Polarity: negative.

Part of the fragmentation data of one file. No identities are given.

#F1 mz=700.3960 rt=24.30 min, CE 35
major (40-100%)	664.4187
moderate (10-40%)	665.4220
minor (0-10%)	650.4041 / 534.9222 / 280.2367 / 279.2334

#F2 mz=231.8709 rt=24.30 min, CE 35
major (40-100%)	187.9416
moderate (10-40%)	186.0389 / 96.9600
minor (0-10%)	214.9168 / 212.9187 / 188.9378 / 186.9394 / 157.9307 / 143.9517 / 141.9357

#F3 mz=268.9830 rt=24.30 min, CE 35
major (40-100%)	118.9921
minor (0-10%)	239.2378

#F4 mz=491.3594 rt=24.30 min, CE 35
major (40-100%)	473.3630 / 473.3262 / 447.3473
moderate (10-40%)	474.3668 / 474.3295 / 472.3514 / 456.1320 / 448.3509 / 447.3836 / 447.3112 / 445.3544 / 429.3732 / 429.3369 / 405.3005 / 403.2604 / 359.2617 / 283.2642
minor (0-10%)	430.3409

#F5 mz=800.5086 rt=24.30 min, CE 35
major (40-100%)	508.3400 / 277.1443
moderate (10-40%)	509.3433 / 283.2641
minor (0-10%)	740.5187 / 278.1477

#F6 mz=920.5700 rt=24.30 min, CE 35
major (40-100%)	397.2047
moderate (10-40%)	398.2077
minor (0-10%)	860.6538

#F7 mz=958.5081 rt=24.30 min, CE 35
major (40-100%)	890.5221 / 435.1454 / 367.1582
moderate (10-40%)	891.5281 / 436.1482 / 435.3098 / 368.1607
minor (0-10%)	696.7674 / 508.3391 / 435.2506

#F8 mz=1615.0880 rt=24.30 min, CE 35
major (40-100%)	568.3610 / 508.3401
moderate (10-40%)	1092.7268 / 1091.7236 / 1031.7028 / 569.3645 / 509.3436
minor (0-10%)	1032.7052

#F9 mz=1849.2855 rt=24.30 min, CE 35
major (40-100%)	1326.9244 / 1266.9062 / 803.5619 / 802.5586 / 743.5413 / 742.5380 / 569.3644 / 568.3611
moderate (10-40%)	1327.9259 / 1325.9218 / 1265.8988 / 1032.7103 / 804.5649
minor (0-10%)	1791.2739 / 1267.9124 / 1091.7224 / 1031.7072 / 744.5449

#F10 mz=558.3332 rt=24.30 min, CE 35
major (40-100%)	508.3403
moderate (10-40%)	509.3437

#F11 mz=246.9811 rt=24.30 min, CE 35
major (40-100%)	180.9892
moderate (10-40%)	130.9924

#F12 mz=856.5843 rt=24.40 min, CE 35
major (40-100%)	508.3403
moderate (10-40%)	509.3436 / 333.2203 / 283.2644
minor (0-10%)	797.6531 / 797.5108 / 796.5764 / 558.3322

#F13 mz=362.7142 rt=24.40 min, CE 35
major (40-100%)	345.2432 / 319.2639 / 301.2532
moderate (10-40%)	362.7139 / 344.8643 / 319.2996 / 318.9794 / 276.1603 / 255.2325
minor (0-10%)	345.8650 / 345.2802 / 335.2571 / 319.2283 / 318.2879 / 316.8697 / 315.2300 / 295.2275 / 126.9041

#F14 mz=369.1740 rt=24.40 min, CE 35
major (40-100%)	218.9858 / 168.9890
moderate (10-40%)	333.2201
minor (0-10%)	297.2436 / 118.9922

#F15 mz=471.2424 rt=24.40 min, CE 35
major (40-100%)	427.3562 / 427.3206 / 427.2849 / 373.2748
moderate (10-40%)	453.3365 / 453.2999 / 453.2639 / 452.3465 / 445.3660 / 435.3113 / 428.2886 / 425.3400 / 423.3241 / 397.2748 / 374.2780 / 351.1639
minor (0-10%)	409.3463 / 409.3104

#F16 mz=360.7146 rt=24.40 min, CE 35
major (40-100%)	333.2410 / 315.2302 / 313.2146
moderate (10-40%)	360.7141 / 344.9591 / 343.9614 / 343.2269 / 331.2252 / 317.2840 / 317.2485 / 317.1758 / 316.1549 / 311.1986 / 299.2381 / 293.2484
minor (0-10%)	335.2566 / 316.9838 / 265.1445

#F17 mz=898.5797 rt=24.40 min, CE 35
major (40-100%)	838.5554 / 830.5906
moderate (10-40%)	839.5564 / 837.6564 / 770.5674 / 725.5118
minor (0-10%)	838.6561 / 831.6722 / 831.5809 / 794.5698 / 784.5856 / 771.6390 / 769.5625 / 726.5200 / 613.3433 / 464.3141

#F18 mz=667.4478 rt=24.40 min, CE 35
major (40-100%)	333.2198
minor (0-10%)	620.5972 / 334.2233 / 297.2431

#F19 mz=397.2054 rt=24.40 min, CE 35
major (40-100%)	379.2848 / 378.1999 / 352.3216 / 318.2071 / 264.1320
moderate (10-40%)	379.2014 / 379.1566 / 361.1463 / 353.3251 / 353.3047 / 335.2955 / 317.1945 / 316.1914 / 265.1342 / 263.1285 / 250.1527
minor (0-10%)	351.3629 / 267.1236

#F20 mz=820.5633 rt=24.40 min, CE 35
major (40-100%)	770.5697
moderate (10-40%)	771.5719

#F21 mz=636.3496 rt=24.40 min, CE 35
major (40-100%)	576.3271 / 568.3611
moderate (10-40%)	605.6057 / 590.5503 / 577.3283 / 569.3636 / 561.4873 / 508.3405 / 505.3191 / 437.2671 / 379.3766 / 378.3734
minor (0-10%)	575.4210 / 562.4914 / 522.3559 / 463.2813 / 460.3082 / 255.2322

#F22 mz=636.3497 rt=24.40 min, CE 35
major (40-100%)	576.3274 / 568.3615 / 311.2023
moderate (10-40%)	605.6066 / 591.4254 / 577.3302 / 575.4221 / 561.4882 / 508.3406 / 505.3197 / 459.2985 / 437.2671 / 379.3779 / 312.2058
minor (0-10%)	603.5928 / 591.0344 / 569.3666 / 378.3743

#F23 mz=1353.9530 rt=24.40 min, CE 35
major (40-100%)	830.5890 / 770.5681 / 568.3610 / 508.3401
moderate (10-40%)	1294.9362 / 1293.9323 / 831.5905 / 771.5720 / 509.3435
minor (0-10%)	769.6243 / 569.3648 / 568.4654 / 567.4621

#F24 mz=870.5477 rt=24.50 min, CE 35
major (40-100%)	810.5634 / 809.5515
moderate (10-40%)	819.5728 / 818.5702 / 811.5678
minor (0-10%)	820.5779 / 811.6679 / 802.5601

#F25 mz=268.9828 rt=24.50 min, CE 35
major (40-100%)	223.2066 / 118.9926
moderate (10-40%)	251.2014 / 225.2222
minor (0-10%)	224.2098 / 189.0918 / 171.1023

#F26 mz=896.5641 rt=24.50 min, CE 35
major (40-100%)	836.6501 / 835.6410
moderate (10-40%)	836.5431 / 828.5758 / 792.5538
minor (0-10%)	837.5448 / 829.5790 / 782.5689 / 768.5538 / 724.5044 / 613.3438

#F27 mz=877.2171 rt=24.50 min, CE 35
major (40-100%)	817.5577 / 816.5542
moderate (10-40%)	830.5398 / 313.0781
minor (0-10%)	849.5530 / 831.5432 / 297.0469

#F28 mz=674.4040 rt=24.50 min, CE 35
major (40-100%)	642.3772 / 615.3300
moderate (10-40%)	643.3809 / 616.3326 / 506.3255 / 480.3098 / 281.2497 / 255.2335
minor (0-10%)	621.3974 / 481.3131 / 280.2367 / 279.2334 / 256.2361

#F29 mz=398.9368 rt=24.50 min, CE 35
major (40-100%)	398.9364
minor (0-10%)	396.3560 / 381.3366 / 381.1740 / 380.3608 / 380.2886 / 355.2640 / 355.2279 / 355.1944 / 354.2485 / 351.1963 / 319.2278 / 318.9796 / 311.2374 / 271.2269 / 229.9478 / 168.9896 / 118.9927

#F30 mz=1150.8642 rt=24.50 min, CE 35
major (40-100%)	770.5693 / 365.2706
moderate (10-40%)	1106.8615 / 1105.8578 / 771.5727
minor (0-10%)	772.5769 / 769.6224 / 366.2739 / 347.2597

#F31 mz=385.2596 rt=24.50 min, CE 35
major (40-100%)	313.2382
moderate (10-40%)	314.2416

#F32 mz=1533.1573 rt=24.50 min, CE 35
major (40-100%)	775.5955 / 715.5745
moderate (10-40%)	1474.1381 / 1473.1357 / 776.6023 / 716.5782
minor (0-10%)	802.5575 / 748.5257 / 742.5369 / 689.5590

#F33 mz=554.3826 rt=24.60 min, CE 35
major (40-100%)	494.3610
moderate (10-40%)	495.3640

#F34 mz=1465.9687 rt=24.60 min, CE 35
major (40-100%)	1305.9517
moderate (10-40%)	1306.9551 / 1205.9584
minor (0-10%)	1105.9655

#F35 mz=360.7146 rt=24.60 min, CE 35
major (40-100%)	360.7142 / 343.1910 / 317.2846 / 317.2491 / 317.1757 / 265.1445
moderate (10-40%)	344.9592 / 343.9613 / 343.2640 / 343.2272 / 343.1552 / 332.2697 / 317.2105 / 316.2724 / 316.2364 / 281.2118 / 251.1290 / 235.1340

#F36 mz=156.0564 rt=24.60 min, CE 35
major (40-100%)	129.0455 / 89.0241
moderate (10-40%)	85.0039
minor (0-10%)	113.0603

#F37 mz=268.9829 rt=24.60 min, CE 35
major (40-100%)	223.2064
moderate (10-40%)	251.2015 / 118.9923
minor (0-10%)	264.2413 / 227.1286 / 225.2220 / 225.1492 / 224.2102 / 189.0918 / 188.1160 / 98.9556

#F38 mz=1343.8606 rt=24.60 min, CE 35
major (40-100%)	694.4285 / 634.4078
moderate (10-40%)	1283.8375 / 695.4320 / 635.4103
minor (0-10%)	648.4235

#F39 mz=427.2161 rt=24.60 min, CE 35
major (40-100%)	409.3305 / 408.3198 / 285.1162
moderate (10-40%)	409.2957 / 406.9612 / 396.3482 / 384.2188 / 383.3157 / 383.2593 / 383.2256 / 383.1877 / 364.3296 / 354.2520 / 353.1791 / 347.2590 / 312.9724 / 301.2532 / 268.9826

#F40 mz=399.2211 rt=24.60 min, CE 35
major (40-100%)	380.2885 / 336.2988
moderate (10-40%)	381.2922 / 356.2238 / 355.2636
minor (0-10%)	380.3610 / 355.2279 / 355.1949 / 354.3106 / 340.2938 / 339.2903 / 337.3016 / 337.2173 / 335.2957 / 297.2437 / 222.1946 / 169.0873

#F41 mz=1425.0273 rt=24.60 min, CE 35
major (40-100%)	775.5956 / 715.5748
moderate (10-40%)	1365.0071 / 776.6006 / 716.5786
minor (0-10%)	1366.0118 / 694.4291 / 634.4078

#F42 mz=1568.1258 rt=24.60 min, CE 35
major (40-100%)	1509.1051 / 1508.1031 / 810.5640 / 802.5589 / 750.5425 / 742.5378
moderate (10-40%)	811.5667 / 803.5614 / 751.5462 / 743.5426
minor (0-10%)	1407.9478

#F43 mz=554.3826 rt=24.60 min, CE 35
major (40-100%)	494.3610
moderate (10-40%)	495.3641

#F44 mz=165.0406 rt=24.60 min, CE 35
major (40-100%)	149.0093

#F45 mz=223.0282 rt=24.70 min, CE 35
major (40-100%)	206.9968
moderate (10-40%)	223.0282 / 74.9907
minor (0-10%)	149.0093 / 93.0012

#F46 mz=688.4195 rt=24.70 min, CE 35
major (40-100%)	656.3925 / 629.3455
moderate (10-40%)	657.3957 / 480.3094 / 255.2331
minor (0-10%)	635.4118 / 630.3487 / 481.3124 / 225.1132

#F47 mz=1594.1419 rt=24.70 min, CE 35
major (40-100%)	1535.1204 / 1534.1176 / 828.5743 / 810.5636 / 768.5532 / 750.5427
moderate (10-40%)	829.5777 / 811.5663 / 769.5598 / 751.5466
minor (0-10%)	790.5375

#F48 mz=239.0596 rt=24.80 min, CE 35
major (40-100%)	223.0281
moderate (10-40%)	224.0280

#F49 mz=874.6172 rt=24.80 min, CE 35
major (40-100%)	770.5690
moderate (10-40%)	771.5719
minor (0-10%)	815.6633

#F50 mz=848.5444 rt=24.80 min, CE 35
major (40-100%)	788.5219
moderate (10-40%)	789.5261
minor (0-10%)	787.6591

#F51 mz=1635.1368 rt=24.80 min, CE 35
major (40-100%)	1576.1233 / 1575.1160 / 852.5721 / 851.5617 / 850.5600 / 829.5769 / 828.5737 / 792.5511 / 791.5412 / 790.5377 / 769.5569 / 768.5530
moderate (10-40%)	830.5820

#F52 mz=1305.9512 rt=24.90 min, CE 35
major (40-100%)	1285.9454
moderate (10-40%)	1286.9484 / 1265.9397
minor (0-10%)	1093.9448 / 843.9410 / 743.9470

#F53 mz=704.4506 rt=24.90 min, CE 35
major (40-100%)	672.4237 / 255.2336
moderate (10-40%)	673.4272 / 645.3766 / 480.3094
minor (0-10%)	646.3799 / 481.3125 / 256.2368

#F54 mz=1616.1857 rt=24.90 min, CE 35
major (40-100%)	830.5894 / 770.5686
moderate (10-40%)	1557.1644 / 1556.1614 / 831.5921 / 771.5723

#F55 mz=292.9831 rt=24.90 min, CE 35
major (40-100%)	242.9861
moderate (10-40%)	249.2223 / 142.9926 / 130.9926 / 96.9603
minor (0-10%)	275.2018 / 249.1860 / 249.1494 / 243.9895 / 236.1051 / 92.9959

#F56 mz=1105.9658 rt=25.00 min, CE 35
major (40-100%)	1085.9584
moderate (10-40%)	1086.9622
minor (0-10%)	1065.9528 / 893.9577 / 743.9481 / 643.9543

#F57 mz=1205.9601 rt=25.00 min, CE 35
major (40-100%)	1185.9521
moderate (10-40%)	1186.9552
minor (0-10%)	1165.9445 / 993.9507 / 743.9480

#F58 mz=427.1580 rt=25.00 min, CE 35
major (40-100%)	409.1473 / 391.1368
moderate (10-40%)	410.1495 / 392.1390
minor (0-10%)	408.3200 / 389.1214 / 383.1682 / 373.1269 / 365.1575 / 358.0876 / 340.0770 / 318.0563 / 301.0535 / 300.0460 / 299.0741 / 261.0224

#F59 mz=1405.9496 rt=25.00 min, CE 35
major (40-100%)	1385.9388
moderate (10-40%)	1386.9415 / 1365.9329
minor (0-10%)	1193.9387 / 1093.9445 / 943.9346 / 843.9408 / 593.4783

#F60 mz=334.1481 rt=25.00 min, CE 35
major (40-100%)	288.1060
moderate (10-40%)	291.2691 / 289.1094
minor (0-10%)	315.2326 / 289.2535

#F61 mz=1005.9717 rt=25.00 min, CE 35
major (40-100%)	985.9649
moderate (10-40%)	986.9678
minor (0-10%)	965.9598 / 875.9676 / 793.9637 / 743.9485 / 643.9541 / 543.9608

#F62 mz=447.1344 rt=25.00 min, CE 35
major (40-100%)	447.1344 / 417.1235 / 347.0817 / 149.0009
moderate (10-40%)	432.1105 / 431.1028 / 403.3216 / 179.0114 / 158.9253
minor (0-10%)	429.3367 / 429.3002 / 428.3235 / 403.3561 / 402.3812 / 402.3457 / 367.1679 / 267.1155 / 240.9672

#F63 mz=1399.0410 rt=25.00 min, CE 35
major (40-100%)	593.4778
moderate (10-40%)	790.5371 / 594.4810
minor (0-10%)	575.4675

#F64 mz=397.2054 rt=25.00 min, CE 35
major (40-100%)	379.3216 / 379.2853 / 353.3235 / 351.3265 / 318.2070
moderate (10-40%)	380.2229 / 379.1575 / 378.3044 / 353.1790 / 352.3298 / 351.3623 / 335.2955 / 328.2361 / 324.1602 / 316.1912 / 284.2462 / 269.2119 / 145.0865

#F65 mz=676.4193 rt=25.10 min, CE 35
major (40-100%)	644.3922 / 617.3451
moderate (10-40%)	645.3958 / 618.3487 / 508.3405 / 283.2644
minor (0-10%)	509.3436

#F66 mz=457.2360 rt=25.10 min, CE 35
major (40-100%)	152.9956
moderate (10-40%)	439.3411 / 315.2539
minor (0-10%)	438.3306 / 171.0061

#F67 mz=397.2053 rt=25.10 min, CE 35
major (40-100%)	379.2827 / 353.3216 / 318.2073
moderate (10-40%)	380.2590 / 378.2974 / 378.2000 / 354.3249 / 351.3628 / 351.3265 / 335.2955 / 317.1950 / 316.1917 / 297.2433 / 145.0871
minor (0-10%)	379.3224 / 361.2738 / 324.1606 / 291.2692

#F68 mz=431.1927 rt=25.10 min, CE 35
major (40-100%)	413.1817 / 178.9104
moderate (10-40%)	414.1837 / 395.1711 / 177.9026 / 162.9155
minor (0-10%)	387.3265 / 161.9075 / 160.8998 / 159.8920 / 144.9049

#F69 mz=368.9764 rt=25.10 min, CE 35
major (40-100%)	218.9862 / 168.9896
moderate (10-40%)	351.2328 / 350.2784 / 306.2883 / 118.9929
minor (0-10%)	353.2129 / 351.2845 / 340.2038 / 324.2991 / 312.1735

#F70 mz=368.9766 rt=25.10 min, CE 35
major (40-100%)	218.9862 / 168.9895
minor (0-10%)	351.2902 / 118.9928

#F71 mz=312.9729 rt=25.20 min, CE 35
major (40-100%)	268.9828
minor (0-10%)	295.2280 / 269.9864

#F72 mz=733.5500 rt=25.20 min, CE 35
major (40-100%)	673.5283
moderate (10-40%)	674.5312

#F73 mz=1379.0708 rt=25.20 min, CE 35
major (40-100%)	593.4776
moderate (10-40%)	770.5678 / 594.4812
minor (0-10%)	575.4671

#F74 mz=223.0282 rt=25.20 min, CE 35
major (40-100%)	223.0281 / 206.9968
moderate (10-40%)	163.0068 / 74.9908
minor (0-10%)	207.9963 / 195.0659 / 194.0817 / 164.0019 / 149.0093 / 136.9912 / 96.9600
